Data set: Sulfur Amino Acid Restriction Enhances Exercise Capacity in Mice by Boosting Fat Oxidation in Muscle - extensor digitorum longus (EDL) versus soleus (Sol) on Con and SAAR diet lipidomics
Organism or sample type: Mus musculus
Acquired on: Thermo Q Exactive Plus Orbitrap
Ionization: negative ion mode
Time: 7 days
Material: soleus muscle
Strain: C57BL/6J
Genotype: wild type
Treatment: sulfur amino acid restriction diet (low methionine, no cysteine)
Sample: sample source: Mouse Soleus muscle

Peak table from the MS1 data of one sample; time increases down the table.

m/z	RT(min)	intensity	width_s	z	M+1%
807.632	13.20	2.6e5	14	1	47
567.536	13.20	2.0e5	10	-	-
533.421	13.20	1.3e5	6	-	-
750.305	13.23	6.6e5	11	1	35
949.765	13.23	4.0e5	12	1	59
744.289	13.23	3.7e5	11	1	47
654.303	13.23	3.3e5	11	1	48
312.478	13.23	2.8e5	6	-	-
841.599	13.23	2.4e5	8	1	61
747.266	13.23	2.2e5	10	-	-
407.283	13.23	2.0e5	10	-	-
653.573	13.23	1.6e5	18	-	-
938.554	13.23	1.5e5	6	-	-
788.516	13.23	1.3e5	8	-	-
389.308	13.23	1.3e5	10	-	-
860.545	13.25	8.8e5	10	-	-
645.580	13.25	2.7e5	8	1	52
540.276	13.25	1.9e5	8	-	-
791.518	13.25	1.7e5	18	-	-
710.478	13.25	1.7e5	8	-	-
720.212	13.25	1.4e5	10	-	-
479.374	13.27	6.3e5	10	1	35
549.416	13.27	4.6e5	11	1	39
767.519	13.27	2.2e5	10	-	-
525.452	13.27	1.9e5	24	-	-
743.998	13.27	1.8e5	12	-	-
763.881	13.27	1.7e5	8	-	-
865.671	13.27	1.6e5	18	-	-
846.549	13.30	8.8e5	10	1	51
367.322	13.30	4.2e5	8	1	29
690.508	13.30	3.5e5	10	1	57
800.545	13.30	2.4e5	18	1	70
765.228	13.30	1.6e5	6	-	-
740.499	13.32	5.3e5	11	1	57
817.569	13.32	4.6e5	19	-	-
896.563	13.32	4.3e5	17	1	64
824.545	13.32	3.7e5	14	1	49
425.364	13.32	3.3e5	10	1	38
579.336	13.32	2.7e5	8	1	35
774.573	13.32	1.6e5	7	-	-
